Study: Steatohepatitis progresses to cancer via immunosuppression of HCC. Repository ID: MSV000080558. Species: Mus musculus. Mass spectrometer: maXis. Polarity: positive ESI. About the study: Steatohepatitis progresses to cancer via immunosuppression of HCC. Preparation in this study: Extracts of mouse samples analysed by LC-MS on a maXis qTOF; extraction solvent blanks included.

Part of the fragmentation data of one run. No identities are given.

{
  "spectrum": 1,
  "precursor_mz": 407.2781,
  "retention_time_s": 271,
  "msms": [[121.100,23],[123.117,24],[145.100,35],[159.116,34],[171.116,30],[199.151,23],[212.060,24],[247.170,24],[335.235,23],[343.261,28],[353.245,71],[369.239,49],[371.256,100],[387.263,23],[389.199,24],[389.266,84],[405.261,45],[407.284,67]]
}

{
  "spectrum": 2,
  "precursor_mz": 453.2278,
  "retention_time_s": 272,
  "msms": [[107.084,9],[133.100,7],[145.101,7],[159.113,13],[171.116,7],[173.132,8],[213.161,7],[261.184,10],[275.194,9],[291.126,7],[343.149,7],[355.264,13],[363.169,7],[373.274,14],[397.307,8],[405.093,6],[435.234,7],[453.231,100]]
}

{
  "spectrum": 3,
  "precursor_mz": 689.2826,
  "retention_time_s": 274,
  "msms": [[180.100,78],[181.104,10],[299.080,5],[299.137,100],[300.141,20],[303.166,14],[304.171,7],[379.099,11],[397.105,31],[398.111,6],[536.226,5],[589.296,24],[590.305,12],[591.313,42],[592.323,20],[671.284,5],[687.266,8],[689.291,6]]
}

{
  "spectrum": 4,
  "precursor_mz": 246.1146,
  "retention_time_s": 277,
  "msms": [[76.014,39],[81.071,46],[82.077,43],[85.102,41],[88.040,90],[105.003,39],[122.026,85],[123.079,51],[129.053,38],[132.080,51],[134.113,41],[137.060,51],[137.094,53],[139.056,58],[167.054,38],[189.166,100],[207.138,41],[233.102,37]]
}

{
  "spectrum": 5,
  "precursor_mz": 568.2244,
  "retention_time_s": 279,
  "msms": [[355.262,5],[393.211,21],[394.212,6],[411.219,37],[412.222,9],[429.228,36],[430.232,6],[447.238,26],[448.239,8],[465.252,10],[509.191,6],[527.198,81],[528.199,14],[529.200,9],[545.210,100],[546.212,16],[547.204,9]]
}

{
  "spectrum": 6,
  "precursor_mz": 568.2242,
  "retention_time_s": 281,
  "msms": [[373.279,4],[393.205,21],[394.208,5],[411.219,45],[412.220,9],[429.230,31],[430.234,6],[447.239,28],[465.253,11],[509.187,6],[527.196,57],[528.198,17],[529.199,5],[545.209,100],[546.216,19],[547.211,10]]
}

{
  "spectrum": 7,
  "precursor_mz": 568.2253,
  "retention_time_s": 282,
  "msms": [[393.209,21],[394.213,6],[411.220,47],[412.219,15],[429.230,40],[430.235,10],[447.239,26],[465.243,6],[466.259,5],[491.172,5],[509.187,10],[527.197,65],[528.205,18],[529.205,6],[545.207,100],[546.211,24],[547.209,9]]
}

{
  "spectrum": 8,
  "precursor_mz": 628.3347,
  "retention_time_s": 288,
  "msms": [[146.060,3],[174.077,29],[180.099,3],[192.086,3],[200.090,4],[284.182,18],[302.197,57],[303.200,10],[304.206,3],[373.266,3],[444.266,3],[447.236,4],[510.264,3],[511.180,5],[547.154,3],[576.044,3],[625.359,3],[628.333,100]]
}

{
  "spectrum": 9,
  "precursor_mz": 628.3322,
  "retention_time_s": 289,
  "msms": [[174.076,16],[175.084,7],[192.086,8],[202.087,3],[215.111,3],[225.106,4],[239.098,3],[284.185,16],[285.078,4],[302.195,47],[303.199,12],[411.213,4],[413.261,4],[440.344,3],[545.205,5],[609.263,4],[626.296,4],[628.334,100]]
}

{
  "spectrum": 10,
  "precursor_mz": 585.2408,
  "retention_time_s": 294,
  "msms": [[297.125,12],[392.201,7],[421.241,10],[433.253,8],[439.248,15],[451.244,13],[457.258,18],[458.263,8],[462.199,12],[463.210,12],[465.222,15],[469.267,14],[471.312,8],[487.274,28],[505.287,29],[506.280,9],[583.296,11],[585.242,100]]
}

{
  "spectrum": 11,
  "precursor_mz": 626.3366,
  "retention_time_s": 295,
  "msms": [[113.062,12],[126.020,67],[145.099,12],[163.079,12],[214.110,16],[228.136,13],[238.072,100],[239.073,17],[302.193,11],[353.244,22],[371.252,13],[409.162,13],[570.219,11],[587.243,20],[588.246,12],[590.309,12],[608.320,31],[609.343,12]]
}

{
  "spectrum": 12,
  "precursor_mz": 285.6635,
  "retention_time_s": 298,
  "msms": [[105.070,8],[131.086,8],[178.098,8],[189.079,8],[191.104,8],[200.109,8],[206.110,12],[215.120,44],[224.123,100],[227.127,10],[233.128,48],[242.133,36],[251.140,38],[260.144,58],[262.858,12],[263.153,18],[272.153,40],[274.161,15]]
}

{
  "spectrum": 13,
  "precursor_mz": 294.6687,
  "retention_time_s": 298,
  "msms": [[145.102,100],[149.134,42],[173.134,61],[181.101,51],[193.095,49],[194.104,38],[205.097,64],[206.113,65],[214.101,55],[223.105,82],[224.155,39],[231.178,39],[232.112,94],[233.125,38],[235.118,46],[259.201,46],[282.159,42],[293.132,46]]
}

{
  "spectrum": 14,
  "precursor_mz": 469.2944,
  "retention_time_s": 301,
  "msms": [[149.130,21],[337.244,24],[355.260,46],[356.260,24],[401.246,21],[410.253,29],[410.761,27],[411.212,20],[419.765,22],[429.231,61],[431.275,48],[446.274,32],[447.247,100],[449.284,25],[457.784,41],[458.283,33],[465.246,36],[466.250,22]]
}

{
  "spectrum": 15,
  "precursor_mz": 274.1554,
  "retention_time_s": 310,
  "msms": [[155.069,28],[173.087,27],[203.149,35],[205.109,26],[215.118,28],[224.126,100],[233.130,64],[241.088,26],[241.111,26],[242.133,75],[243.139,27],[244.818,31],[254.141,42],[260.143,37],[262.106,30],[262.869,47],[263.146,36],[272.155,95]]
}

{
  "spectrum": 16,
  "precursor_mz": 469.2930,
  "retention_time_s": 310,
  "msms": [[355.262,19],[373.271,9],[410.258,8],[411.219,10],[428.272,9],[429.230,35],[430.230,8],[431.270,12],[437.276,33],[437.774,17],[446.277,100],[446.783,47],[447.240,90],[448.243,24],[448.780,15],[457.786,8],[458.288,9],[465.254,9]]
}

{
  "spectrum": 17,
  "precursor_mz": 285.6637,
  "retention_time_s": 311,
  "msms": [[95.084,6],[196.093,7],[205.095,7],[205.118,6],[206.113,16],[215.119,34],[224.124,100],[233.094,6],[233.129,52],[242.137,26],[245.136,11],[251.145,9],[254.143,10],[260.147,20],[263.149,62],[272.153,46],[274.156,21],[283.162,6]]
}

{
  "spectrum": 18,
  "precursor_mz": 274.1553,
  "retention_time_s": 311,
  "msms": [[83.056,35],[90.947,27],[112.989,32],[130.039,25],[133.100,28],[198.058,24],[215.118,53],[217.122,27],[224.121,85],[233.125,55],[245.143,40],[249.165,27],[251.139,58],[256.161,43],[256.261,29],[263.150,100],[272.149,54],[274.154,53]]
}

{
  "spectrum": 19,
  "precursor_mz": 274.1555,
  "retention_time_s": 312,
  "msms": [[193.121,23],[194.115,14],[205.091,17],[206.114,21],[214.098,16],[215.119,27],[216.119,19],[223.104,15],[224.126,86],[233.126,100],[242.101,17],[242.123,17],[251.140,19],[262.871,14],[263.097,17],[263.151,94],[269.108,14],[272.150,66]]
}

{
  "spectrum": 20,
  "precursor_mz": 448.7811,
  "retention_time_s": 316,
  "msms": [[95.088,18],[159.118,11],[233.155,12],[271.169,14],[289.219,11],[355.264,60],[356.263,16],[373.274,19],[410.769,17],[411.209,14],[419.256,22],[428.224,11],[429.224,12],[437.271,43],[437.771,40],[446.280,100],[446.787,58],[447.241,82]]
}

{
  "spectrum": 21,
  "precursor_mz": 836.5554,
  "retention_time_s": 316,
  "msms": [[355.261,9],[356.266,6],[373.269,7],[426.318,7],[431.275,100],[432.279,28],[447.240,4],[465.248,5],[632.411,14],[632.919,18],[633.412,5]]
}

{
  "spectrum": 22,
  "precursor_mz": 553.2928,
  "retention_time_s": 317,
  "msms": [[95.086,3],[128.014,2],[187.147,4],[287.095,3],[318.355,2],[331.181,4],[347.145,2],[410.178,2],[445.208,4],[509.221,6],[517.277,2],[525.269,3],[527.230,5],[528.212,2],[529.217,2],[531.736,3],[551.359,4],[553.293,100]]
}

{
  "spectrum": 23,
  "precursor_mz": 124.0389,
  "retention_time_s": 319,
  "msms": [[117.957,4],[124.038,100]]
}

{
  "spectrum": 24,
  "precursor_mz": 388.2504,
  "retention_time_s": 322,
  "msms": [[129.063,15],[131.084,13],[133.098,13],[135.116,26],[159.113,26],[163.113,15],[177.127,15],[185.132,15],[211.149,12],[237.165,16],[275.200,18],[293.214,19],[337.254,26],[355.262,100],[369.233,13],[371.224,36],[373.271,100],[388.247,48]]
}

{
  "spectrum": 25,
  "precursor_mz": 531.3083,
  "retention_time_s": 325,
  "msms": [[85.027,9],[130.050,17],[164.033,4],[182.117,4],[225.188,4],[239.108,5],[256.152,6],[267.170,4],[335.189,6],[353.197,5],[354.265,4],[411.296,4],[430.296,5],[446.229,4],[528.263,6],[529.231,4],[529.306,10],[531.311,100]]
}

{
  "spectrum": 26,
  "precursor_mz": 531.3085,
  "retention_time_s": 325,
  "msms": [[130.046,15],[145.100,8],[183.961,6],[237.157,8],[255.177,5],[268.215,6],[294.227,6],[309.206,10],[311.218,5],[335.187,9],[412.288,7],[431.025,6],[450.188,5],[464.223,5],[487.294,6],[510.257,7],[529.305,10],[531.310,100]]
}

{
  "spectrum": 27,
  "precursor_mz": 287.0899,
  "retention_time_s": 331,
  "msms": [[135.115,14],[138.927,17],[147.043,44],[148.048,16],[167.032,56],[180.058,13],[200.111,12],[202.236,12],[224.124,18],[229.150,12],[234.053,21],[240.121,14],[241.994,12],[250.112,12],[262.138,21],[263.054,12],[264.164,17],[287.093,100]]
}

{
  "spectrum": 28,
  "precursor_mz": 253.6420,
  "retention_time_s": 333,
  "msms": [[81.071,17],[83.087,24],[142.049,28],[161.088,15],[165.068,36],[170.077,37],[174.882,24],[183.085,14],[191.101,15],[195.129,18],[197.092,15],[215.131,30],[224.124,100],[231.172,19],[232.821,18],[233.128,79],[235.128,15],[251.136,17]]
}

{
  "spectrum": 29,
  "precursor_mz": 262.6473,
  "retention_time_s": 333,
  "msms": [[154.053,8],[180.081,11],[190.100,8],[191.085,9],[206.113,22],[212.108,9],[214.175,12],[215.118,16],[220.117,9],[224.126,100],[233.130,25],[235.109,9],[242.134,45],[245.117,9],[251.096,8],[254.145,15],[255.172,9],[261.130,16]]
}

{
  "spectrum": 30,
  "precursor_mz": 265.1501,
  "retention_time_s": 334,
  "msms": [[169.072,21],[194.098,17],[197.109,21],[206.114,13],[215.117,19],[216.176,9],[224.090,10],[224.125,100],[225.128,13],[232.124,11],[233.130,32],[234.125,10],[235.127,11],[242.134,78],[244.776,9],[251.137,14],[254.145,38],[263.145,15]]
}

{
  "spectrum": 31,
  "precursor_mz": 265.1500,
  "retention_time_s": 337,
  "msms": [[97.108,14],[145.099,14],[150.063,12],[169.070,16],[192.091,10],[201.058,14],[215.103,14],[223.116,14],[224.123,76],[225.123,16],[233.129,59],[242.014,16],[242.133,100],[245.137,14],[251.141,15],[254.107,13],[254.146,43],[263.148,48]]
}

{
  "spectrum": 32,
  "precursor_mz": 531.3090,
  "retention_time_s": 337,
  "msms": [[85.028,5],[119.084,5],[144.101,6],[162.022,5],[183.117,5],[189.125,5],[223.146,4],[253.190,5],[309.203,21],[395.293,22],[396.297,8],[413.303,88],[414.305,13],[465.242,5],[511.255,5],[512.306,5],[529.351,7],[531.306,100]]
}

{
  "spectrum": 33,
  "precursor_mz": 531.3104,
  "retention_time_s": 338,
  "msms": [[119.087,5],[130.089,7],[145.102,8],[159.115,9],[162.020,7],[166.080,5],[189.163,8],[197.077,6],[269.149,5],[279.213,5],[287.196,5],[309.205,20],[310.202,5],[395.296,12],[413.303,88],[414.306,20],[529.324,7],[531.310,100]]
}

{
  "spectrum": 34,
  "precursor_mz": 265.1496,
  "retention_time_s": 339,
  "msms": [[79.051,12],[155.082,10],[175.040,9],[181.048,9],[188.102,18],[191.099,12],[193.947,9],[215.119,48],[223.114,13],[224.123,100],[226.121,11],[233.129,90],[239.180,11],[242.132,60],[252.141,10],[254.145,39],[260.141,13],[263.155,46]]
}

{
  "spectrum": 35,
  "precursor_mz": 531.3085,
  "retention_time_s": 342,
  "msms": [[85.030,17],[119.084,13],[189.159,11],[243.175,11],[335.187,11],[395.293,12],[396.299,21],[397.305,91],[398.307,29],[413.303,50],[414.313,25],[415.321,100],[416.320,34],[528.369,66],[529.281,16],[529.311,13],[529.366,28],[531.311,85]]
}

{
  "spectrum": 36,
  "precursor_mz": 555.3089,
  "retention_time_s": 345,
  "msms": [[85.029,5],[119.085,4],[130.085,3],[144.098,5],[165.017,4],[203.178,8],[274.123,5],[317.152,4],[333.206,9],[454.297,4],[455.221,4],[455.313,85],[456.316,27],[457.324,7],[473.307,7],[473.333,5],[553.266,5],[555.307,100]]
}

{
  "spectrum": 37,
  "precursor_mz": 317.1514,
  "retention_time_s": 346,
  "msms": [[124.077,28],[134.098,16],[138.093,8],[139.111,7],[166.085,11],[178.052,7],[180.101,100],[181.109,17],[204.035,8],[206.047,16],[222.043,16],[240.052,7],[242.067,18],[254.203,6],[258.064,10],[281.206,9],[298.240,7],[303.169,31]]
}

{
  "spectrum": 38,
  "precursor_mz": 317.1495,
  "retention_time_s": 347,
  "msms": [[97.104,8],[122.110,7],[134.104,6],[137.045,7],[159.081,7],[166.083,8],[178.051,7],[180.100,100],[204.028,8],[222.040,14],[224.054,9],[240.054,15],[241.054,7],[242.069,12],[258.065,16],[302.173,10],[303.169,24],[304.172,11]]
}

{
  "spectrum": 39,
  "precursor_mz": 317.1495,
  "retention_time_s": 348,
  "msms": [[81.070,6],[96.082,6],[122.101,6],[180.101,100],[181.105,11],[196.063,13],[204.034,12],[213.032,6],[222.038,17],[227.101,6],[240.051,41],[258.064,19],[303.166,20],[304.039,6],[304.175,12],[310.156,6],[315.169,6],[317.149,8]]
}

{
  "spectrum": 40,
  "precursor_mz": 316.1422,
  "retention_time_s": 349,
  "msms": [[85.068,7],[120.075,9],[126.098,7],[131.028,8],[179.105,8],[180.100,100],[181.099,17],[206.053,7],[227.129,8],[240.061,18],[242.065,7],[243.177,7],[253.150,8],[257.011,6],[279.102,8],[292.071,7],[303.170,35],[316.144,8]]
}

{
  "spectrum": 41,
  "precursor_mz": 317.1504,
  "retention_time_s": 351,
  "msms": [[121.088,16],[124.072,9],[159.071,6],[180.103,100],[180.193,6],[181.103,13],[195.115,5],[196.044,6],[204.032,7],[224.049,10],[240.051,14],[242.067,11],[244.159,6],[288.135,8],[301.168,6],[303.170,34],[304.165,13],[317.149,7]]
}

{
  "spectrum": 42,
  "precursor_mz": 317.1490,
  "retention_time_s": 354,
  "msms": [[85.065,12],[120.080,12],[137.058,15],[157.911,12],[180.100,100],[181.104,18],[194.135,15],[196.103,13],[202.053,14],[224.062,20],[240.054,47],[242.067,16],[248.045,16],[274.133,12],[278.128,13],[280.261,46],[298.268,20],[303.171,27]]
}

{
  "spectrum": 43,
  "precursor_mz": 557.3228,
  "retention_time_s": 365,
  "msms": [[110.073,4],[125.095,4],[131.083,6],[164.036,9],[189.164,5],[215.182,4],[251.203,6],[335.220,9],[380.278,5],[388.095,5],[423.323,5],[427.331,5],[441.334,10],[442.199,5],[482.190,5],[536.308,5],[555.298,7],[557.324,100]]
}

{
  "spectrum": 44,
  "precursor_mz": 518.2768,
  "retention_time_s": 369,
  "msms": [[148.007,31],[161.134,21],[262.244,28],[329.153,21],[357.280,17],[386.473,16],[395.215,42],[413.233,50],[414.243,32],[431.241,40],[432.251,23],[449.258,72],[451.271,20],[467.270,46],[495.265,100],[496.272,36],[515.302,38],[515.328,30]]
}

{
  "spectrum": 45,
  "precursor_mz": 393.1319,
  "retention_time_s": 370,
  "msms": [[147.044,10],[167.035,22],[179.031,100],[180.039,18],[197.038,10],[227.178,17],[287.087,16],[288.102,10],[299.093,12],[309.259,21],[310.249,18],[319.244,10],[337.249,17],[355.260,37],[373.274,25],[374.273,12],[391.115,18],[391.288,32]]
}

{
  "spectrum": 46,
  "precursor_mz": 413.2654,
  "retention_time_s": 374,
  "msms": [[119.084,7],[132.003,5],[145.103,5],[173.125,6],[241.235,7],[247.168,7],[253.160,5],[315.105,5],[351.185,5],[352.174,5],[354.025,5],[357.273,11],[367.293,5],[374.343,5],[395.243,10],[395.301,7],[411.333,9],[413.268,100]]
}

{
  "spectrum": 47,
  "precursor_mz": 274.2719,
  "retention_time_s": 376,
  "msms": [[155.069,9],[174.025,9],[190.090,8],[193.006,8],[215.116,8],[225.134,8],[226.250,12],[227.257,8],[233.125,10],[236.115,15],[241.127,8],[254.143,10],[255.251,10],[256.219,8],[256.264,28],[264.120,11],[265.143,12],[274.270,100]]
}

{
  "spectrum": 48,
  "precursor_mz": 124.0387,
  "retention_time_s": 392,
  "msms": [[80.051,30],[124.039,100]]
}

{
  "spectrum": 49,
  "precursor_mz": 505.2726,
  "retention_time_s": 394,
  "msms": [[91.053,8],[117.066,10],[135.118,13],[140.083,9],[145.103,10],[157.098,13],[162.021,68],[179.046,62],[185.133,10],[199.093,9],[255.159,7],[379.220,8],[482.213,8],[485.334,10],[488.261,8],[502.359,11],[503.371,33],[505.273,100]]
}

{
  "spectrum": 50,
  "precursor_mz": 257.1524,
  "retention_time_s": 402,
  "msms": [[93.069,11],[107.088,19],[114.039,9],[149.129,11],[159.065,11],[170.077,39],[171.085,10],[184.094,11],[188.097,10],[189.044,10],[216.126,23],[225.131,100],[234.110,10],[234.138,93],[237.142,12],[243.144,18],[246.147,33],[255.152,13]]
}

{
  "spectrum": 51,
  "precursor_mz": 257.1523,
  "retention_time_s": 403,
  "msms": [[109.102,11],[147.071,7],[149.131,6],[170.077,10],[175.146,8],[178.089,9],[179.082,9],[184.092,16],[197.102,9],[213.168,8],[216.129,11],[224.127,8],[225.131,47],[233.130,25],[234.137,100],[237.143,7],[243.141,11],[246.145,44]]
}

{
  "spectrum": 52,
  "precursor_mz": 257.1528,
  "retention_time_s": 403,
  "msms": [[81.071,13],[109.101,12],[150.062,11],[169.088,11],[171.084,19],[177.092,17],[178.092,24],[206.106,12],[216.126,32],[224.126,13],[225.130,97],[233.130,13],[234.136,100],[235.096,12],[237.140,25],[243.143,12],[246.149,33],[255.156,24]]
}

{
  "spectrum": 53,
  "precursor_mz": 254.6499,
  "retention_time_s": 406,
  "msms": [[157.062,21],[159.078,19],[170.076,27],[171.035,20],[177.090,19],[195.112,18],[196.085,29],[197.104,18],[203.055,19],[207.116,27],[216.126,19],[225.133,100],[233.127,31],[234.133,46],[237.138,18],[242.131,31],[243.094,24],[247.136,18]]
}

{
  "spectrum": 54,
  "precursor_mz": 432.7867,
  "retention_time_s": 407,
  "msms": [[105.071,23],[135.081,15],[162.028,12],[195.132,17],[265.167,11],[339.183,11],[357.275,92],[358.281,26],[395.226,25],[403.270,24],[412.271,78],[412.773,46],[413.235,31],[413.255,23],[414.298,16],[415.388,13],[421.278,70],[431.241,100]]
}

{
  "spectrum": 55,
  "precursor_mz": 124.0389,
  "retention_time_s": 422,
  "msms": [[91.032,4],[124.039,100]]
}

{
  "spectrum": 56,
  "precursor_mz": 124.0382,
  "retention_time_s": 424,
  "msms": [[123.056,18],[123.094,9],[124.038,100],[124.087,24]]
}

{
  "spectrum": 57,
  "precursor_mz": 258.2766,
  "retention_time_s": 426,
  "msms": [[175.110,6],[184.072,4],[197.862,8],[215.093,4],[223.043,5],[228.975,7],[230.088,4],[235.113,10],[240.262,7],[241.265,3],[243.213,3],[258.275,100]]
}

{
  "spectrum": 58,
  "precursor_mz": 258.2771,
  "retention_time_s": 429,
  "msms": [[131.040,7],[135.113,4],[151.001,6],[154.939,5],[160.061,5],[179.975,3],[184.997,7],[210.964,5],[216.131,8],[223.039,4],[228.977,4],[229.962,4],[240.252,5],[240.949,2],[258.277,100]]
}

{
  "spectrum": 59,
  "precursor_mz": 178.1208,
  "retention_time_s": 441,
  "msms": [[119.049,5],[154.061,13],[157.015,11],[178.119,100]]
}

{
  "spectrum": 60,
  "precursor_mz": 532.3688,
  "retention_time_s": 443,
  "msms": [[126.023,4],[155.186,4],[201.068,16],[226.129,5],[243.083,4],[254.817,4],[258.101,5],[260.116,11],[263.091,3],[337.208,6],[359.251,5],[371.264,4],[441.257,4],[467.213,4],[475.336,4],[507.242,5],[529.308,6],[532.369,100]]
}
